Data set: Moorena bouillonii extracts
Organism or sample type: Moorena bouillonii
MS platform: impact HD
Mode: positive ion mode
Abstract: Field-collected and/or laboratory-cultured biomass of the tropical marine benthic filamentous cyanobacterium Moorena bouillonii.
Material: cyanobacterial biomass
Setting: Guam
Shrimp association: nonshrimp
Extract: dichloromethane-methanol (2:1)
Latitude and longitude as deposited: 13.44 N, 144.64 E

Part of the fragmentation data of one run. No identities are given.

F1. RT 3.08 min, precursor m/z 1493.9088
# major, > 20 %
758.4475 759.4510
# moderate, 5–20 %
638.4031 698.4252 699.4299 760.4549

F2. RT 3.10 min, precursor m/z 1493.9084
# major, > 20 %
758.4474 759.4509
# moderate, 5–20 %
638.4031 698.4260 699.4307 760.4545

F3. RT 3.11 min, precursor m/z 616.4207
# major, > 20 %
133.0770 147.0937 159.0946 161.1113 171.0960 173.1119 175.1281 185.1123 187.1291 227.1624 301.1290 308.1737 393.9646 421.3045 475.9896 477.9865 540.0041 558.0161
# moderate, 5–20 %
105.0406 107.0580 119.0595 135.0924 145.0779 157.0792 322.1910 331.9448 413.9727 455.9807

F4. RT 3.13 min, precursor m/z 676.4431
# major, > 20 %
119.0594 131.0611 133.0767 135.0929 145.0781 147.0946 149.1096 157.0797 159.0951 161.1108 171.0954 173.1126 175.1277 177.1078 183.0978 185.1139 187.1295 199.1306 201.1092 201.1454 205.1046 219.1211 227.1631 241.1805 308.1753 322.1897 421.3040 524.3692

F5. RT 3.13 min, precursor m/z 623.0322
# major, > 20 %
477.9862 540.0046 558.0154 623.0323
# moderate, 5–20 %
331.9453 351.9517 393.9644 413.9713 415.9666 455.9839 457.9791 475.9905 541.0070
# minor, ≤ 5 %
289.9314 353.9468 373.9590

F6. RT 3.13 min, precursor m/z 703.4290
# major, > 20 %
196.1152 274.1314
# moderate, 5–20 %
164.0862 214.1271 275.1347 314.1853 430.2865 505.2884 703.4296
# minor, ≤ 5 %
186.1295 292.1432 506.2904

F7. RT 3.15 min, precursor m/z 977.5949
# major, > 20 %
222.1331 335.2242 336.2274
# moderate, 5–20 %
223.1363 324.2191 545.3682
# minor, ≤ 5 %
437.3080

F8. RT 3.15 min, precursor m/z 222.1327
# major, > 20 %
67.0197 79.0232 81.0380 95.0562 109.0737 162.0691
# moderate, 5–20 %
65.0042 80.0270 91.0243 93.0401 96.0576 105.0417 107.0562 117.0435 121.0395 134.0731 141.0550 144.0567 147.0449 208.9942 222.1324
# minor, ≤ 5 %
115.0279 135.0576 146.0368

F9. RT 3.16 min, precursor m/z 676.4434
# major, > 20 %
107.0573 119.0588 131.0615 133.0769 135.0923 145.0789 147.0942 149.1102 157.0788 159.0942 161.1108 171.0970 173.1123 175.1281 177.1078 185.1124 187.0931 187.1288 201.1464 205.1049 227.1635 241.1816 308.1746 322.1899 348.2793 421.3034 508.2676 524.3716

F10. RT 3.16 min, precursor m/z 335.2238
# major, > 20 %
95.0555 194.1357 222.1327
# moderate, 5–20 %
109.0735 223.1357

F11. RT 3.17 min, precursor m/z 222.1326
# major, > 20 %
67.0202 81.0377 95.0559 109.0730
# moderate, 5–20 %
65.0048 79.0228 91.0248 93.0397 96.0589 105.0412 107.0574 162.0705
# minor, ≤ 5 %
58.0309 80.0286 94.0470 140.0451 141.0524

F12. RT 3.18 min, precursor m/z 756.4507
# major, > 20 %
211.1273 324.2187 437.3075
# moderate, 5–20 %
126.0296 142.0627 196.1152 212.1306 274.1316 325.2220 438.3104 493.3259 578.3817 628.4070 629.4111 638.4030 639.4073 698.4257 699.4289
# minor, ≤ 5 %
98.0310 195.1312 553.3493

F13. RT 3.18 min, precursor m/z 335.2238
# major, > 20 %
95.0560 109.0736 194.1355 222.1326
# moderate, 5–20 %
223.1360

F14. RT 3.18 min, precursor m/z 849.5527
# major, > 20 %
222.1329 335.2240 336.2270
# moderate, 5–20 %
223.1361 274.1316

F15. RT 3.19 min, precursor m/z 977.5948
# major, > 20 %
222.1330 335.2243 336.2273
# moderate, 5–20 %
223.1364 324.2189 545.3688
# minor, ≤ 5 %
437.3080

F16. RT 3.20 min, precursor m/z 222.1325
# major, > 20 %
67.0205 81.0381 95.0560 109.0730
# moderate, 5–20 %
58.0308 79.0220 91.0238 93.0396 94.0475 96.0590 107.0591 134.0720 141.0546 162.0709
# minor, ≤ 5 %
137.0721 147.0439

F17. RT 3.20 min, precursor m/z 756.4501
# major, > 20 %
211.1272 324.2188 437.3076
# moderate, 5–20 %
126.0296 142.0628 196.1152 212.1305 274.1313 325.2217 438.3107 578.3815 628.4076 629.4111 638.4035 639.4070 698.4262 699.4291
# minor, ≤ 5 %
86.0654 98.0311 195.1306 493.3266

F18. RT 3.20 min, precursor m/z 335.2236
# major, > 20 %
95.0559 194.1351 222.1328
# moderate, 5–20 %
109.0737 223.1367

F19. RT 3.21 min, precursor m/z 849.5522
# major, > 20 %
222.1329 335.2240 336.2270
# moderate, 5–20 %
223.1361
# minor, ≤ 5 %
274.1316

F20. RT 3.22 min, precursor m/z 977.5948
# major, > 20 %
222.1330 335.2242 336.2272
# moderate, 5–20 %
223.1363 324.2191 545.3681
# minor, ≤ 5 %
437.3080

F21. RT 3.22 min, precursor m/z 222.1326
# major, > 20 %
67.0201 79.0224 81.0383 93.0394 95.0561 109.0735 162.0698
# moderate, 5–20 %
65.0037 69.0361 80.0279 91.0237 96.0593 107.0573 110.0766 117.0427 119.0560 141.0531
# minor, ≤ 5 %
126.0294 134.0704 137.0727 144.0579 222.1306

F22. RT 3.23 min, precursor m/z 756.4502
# major, > 20 %
211.1274 324.2188 437.3078
# moderate, 5–20 %
126.0296 142.0630 196.1156 212.1309 274.1318 325.2222 438.3108 493.3262 578.3812 628.4081 629.4105 638.4037 639.4066 698.4255 699.4290
# minor, ≤ 5 %
98.0310 195.1313 553.3499

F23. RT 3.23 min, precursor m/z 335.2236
# major, > 20 %
95.0563 109.0737 194.1352 222.1327
# moderate, 5–20 %
81.0380 207.0809 223.1358

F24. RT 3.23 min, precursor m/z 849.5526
# major, > 20 %
222.1328 335.2241 336.2272
# moderate, 5–20 %
223.1363 274.1315

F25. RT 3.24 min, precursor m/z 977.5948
# major, > 20 %
222.1330 335.2241 336.2273
# moderate, 5–20 %
223.1362 324.2192 545.3684
# minor, ≤ 5 %
437.3077

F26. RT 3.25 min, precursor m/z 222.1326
# major, > 20 %
67.0206 81.0382 95.0557 109.0733 147.0446 162.0704
# moderate, 5–20 %
58.0317 79.0223 80.0287 91.0237 93.0403 94.0464 105.0202 105.0421 107.0593 115.0302 117.0469 119.0577 120.0531 121.0370 128.0250 134.0748 141.0514 143.0524 144.0583 145.0622 158.0498
# minor, ≤ 5 %
135.0578

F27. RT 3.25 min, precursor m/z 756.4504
# major, > 20 %
126.0295 211.1273 324.2189 325.2215 437.3077 638.4032 698.4250
# moderate, 5–20 %
98.0307 142.0629 195.1314 196.1153 212.1299 274.1320 431.1995 438.3107 493.3269 553.3481 578.3800 628.4072 629.4095 639.4069 699.4297
# minor, ≤ 5 %
86.0657 579.3828

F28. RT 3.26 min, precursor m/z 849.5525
# major, > 20 %
222.1331 335.2236 336.2272
# moderate, 5–20 %
223.1360 345.2100 431.1985
# minor, ≤ 5 %
274.1317

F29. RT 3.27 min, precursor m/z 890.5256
# major, > 20 %
100.0831 403.2530 404.2562
# moderate, 5–20 %
120.0545 142.0626 248.1503 276.1472 516.3412 615.3683
# minor, ≤ 5 %
276.1043 616.3725 762.4828

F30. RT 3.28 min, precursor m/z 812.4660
# major, > 20 %
128.0820 156.0798 213.1432 812.4648
# moderate, 5–20 %
100.0835 157.0832 182.0983 243.1556 290.1454 308.1577 431.1978 485.2440 570.2986 571.3029 600.3091 685.3638 697.4012 727.4147
# minor, ≤ 5 %
728.4128

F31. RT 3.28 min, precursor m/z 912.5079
# major, > 20 %
912.5067
# minor, ≤ 5 %
393.1425 431.1974 505.3064 505.3578 530.3773 531.3854 535.3224 536.3262 609.4003 637.3494 756.4700 910.5045

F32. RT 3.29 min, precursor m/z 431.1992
# major, > 20 %
205.1051 359.1745 431.1989
# moderate, 5–20 %
206.1083 245.1005
# minor, ≤ 5 %
105.0412 147.0570 187.0941 273.2091

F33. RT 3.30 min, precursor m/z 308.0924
# major, > 20 %
106.0369 128.0243 152.0356 156.0223
# moderate, 5–20 %
122.0341 129.0263 146.0371 153.0390 157.0257 274.0846 276.0772
# minor, ≤ 5 %
174.0346

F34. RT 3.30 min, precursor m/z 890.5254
# major, > 20 %
100.0831 403.2531 404.2567
# moderate, 5–20 %
120.0547 248.1504 276.1472 290.1203 516.3406 615.3683 762.4819
# minor, ≤ 5 %
134.0723 142.0629 326.2342 763.4854

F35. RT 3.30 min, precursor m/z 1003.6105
# major, > 20 %
222.1329 335.2239 336.2271
# moderate, 5–20 %
223.1364 545.3677
# minor, ≤ 5 %
658.4538

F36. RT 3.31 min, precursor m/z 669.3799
# major, > 20 %
114.0643 142.0627 211.1272 220.0806 255.1567 324.2187 402.2322 515.3198
# moderate, 5–20 %
143.0663 154.1367 164.0856 192.0833 195.1312 196.1147 274.1315 305.1752 325.2219 403.2358 485.2267 516.3234 650.3438
# minor, ≤ 5 %
212.1299 221.0834 236.0592 289.1431 632.3336

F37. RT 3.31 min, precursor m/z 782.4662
# major, > 20 %
211.1272 324.2187 437.3072 438.3101 628.4070
# moderate, 5–20 %
126.0295 142.0630 196.1150 274.1313 325.2219 629.4092
# minor, ≤ 5 %
195.1310 212.1302 431.1987 439.3152

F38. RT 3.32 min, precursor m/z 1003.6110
# major, > 20 %
222.1329 335.2240 336.2272
# moderate, 5–20 %
223.1360 545.3677
# minor, ≤ 5 %
437.3073

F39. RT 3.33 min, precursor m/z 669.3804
# major, > 20 %
114.0645 142.0627 211.1268 220.0807 255.1569 324.2186 402.2326 515.3201
# moderate, 5–20 %
143.0664 154.1370 164.0857 192.0836 195.1319 196.1155 236.0594 274.1311 289.1423 305.1755 325.2223 403.2344 467.2136 485.2254 516.3234 632.3362 650.3444
# minor, ≤ 5 %
221.0841 486.2299

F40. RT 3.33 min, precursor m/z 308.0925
# major, > 20 %
128.0242 152.0356 156.0224
# moderate, 5–20 %
106.0370 122.0340 129.0260 146.0368 153.0390 157.0256 174.0351 274.0855 276.0771
# minor, ≤ 5 %
244.0828

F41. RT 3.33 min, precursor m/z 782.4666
# major, > 20 %
211.1274 324.2185 437.3074 438.3102 628.4072
# moderate, 5–20 %
126.0292 142.0626 196.1144 274.1313 325.2222 629.4093
# minor, ≤ 5 %
212.1301

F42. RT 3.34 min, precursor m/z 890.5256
# major, > 20 %
100.0833 276.1474 326.2347 389.2368 403.2533 404.2557 502.3245 762.4825 763.4853
# moderate, 5–20 %
86.0654 120.0546 134.0722 227.1598 248.1504 290.1208 343.1929 390.2410 487.3249 503.3288 535.3232 601.3945 764.4877
# minor, ≤ 5 %
277.1501 291.1234 327.2379

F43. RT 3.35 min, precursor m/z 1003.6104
# major, > 20 %
222.1329 335.2241 336.2271
# moderate, 5–20 %
223.1360 545.3683
# minor, ≤ 5 %
658.4548

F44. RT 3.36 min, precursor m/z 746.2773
# major, > 20 %
746.2777
# minor, ≤ 5 %
371.1756 398.0761 399.0784 567.3044 611.2933 645.2849 660.2033 661.2070 714.2512 715.2543 716.2542 718.2842 719.2855

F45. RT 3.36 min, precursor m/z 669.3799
# major, > 20 %
114.0645 142.0627 211.1273 220.0810 255.1574 324.2184 402.2322 515.3206
# moderate, 5–20 %
143.0663 154.1365 164.0859 192.0835 195.1310 196.1154 236.0592 274.1319 289.1433 305.1746 325.2218 400.1989 401.1851 403.2374 467.2155 485.2272 516.3234 632.3332 650.3439
# minor, ≤ 5 %
221.0846

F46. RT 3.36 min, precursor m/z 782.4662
# major, > 20 %
211.1274 324.2188 325.2216 437.3078 438.3112 628.4074
# moderate, 5–20 %
126.0298 142.0626 196.1156 274.1317 629.4101
# minor, ≤ 5 %
212.1304

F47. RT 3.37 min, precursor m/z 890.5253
# major, > 20 %
276.1473 389.2368 390.2402 403.2534 502.3248 762.4821 763.4859
# moderate, 5–20 %
86.0655 120.0544 134.0719 227.1603 248.1504 277.1511 290.1208 326.2345 343.1933 404.2566 487.3255 503.3281 601.3954 764.4882
# minor, ≤ 5 %
100.0830 374.2362

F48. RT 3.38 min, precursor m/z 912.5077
# major, > 20 %
912.5070
# minor, ≤ 5 %
486.3531 530.3790 531.3852 535.3226 595.3829 637.3536

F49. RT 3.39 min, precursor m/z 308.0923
# major, > 20 %
106.0371 128.0242 152.0359 156.0222
# moderate, 5–20 %
72.0110 114.0642 122.0340 129.0263 146.0365 174.0349 274.0846 276.0785
# minor, ≤ 5 %
142.0998 153.0387 157.0266

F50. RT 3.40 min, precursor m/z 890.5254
# major, > 20 %
276.1472 389.2369 390.2403 502.3250 762.4825
# moderate, 5–20 %
86.0654 120.0546 134.0722 248.1507 290.1206 326.2349 343.1931 403.2529 487.3246 503.3283 763.4854
# minor, ≤ 5 %
277.1507 601.3961 764.4875

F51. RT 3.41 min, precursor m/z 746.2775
# major, > 20 %
746.2775
# minor, ≤ 5 %
222.1343 297.0787 339.1473 346.2632 364.2749 370.0810 371.1749 375.2420 398.0759 419.2779 546.1334 567.2985 598.2183 611.2996 645.2811 660.2027 661.2114 714.2517 715.2549 716.2526 718.2792 719.2912 744.4308
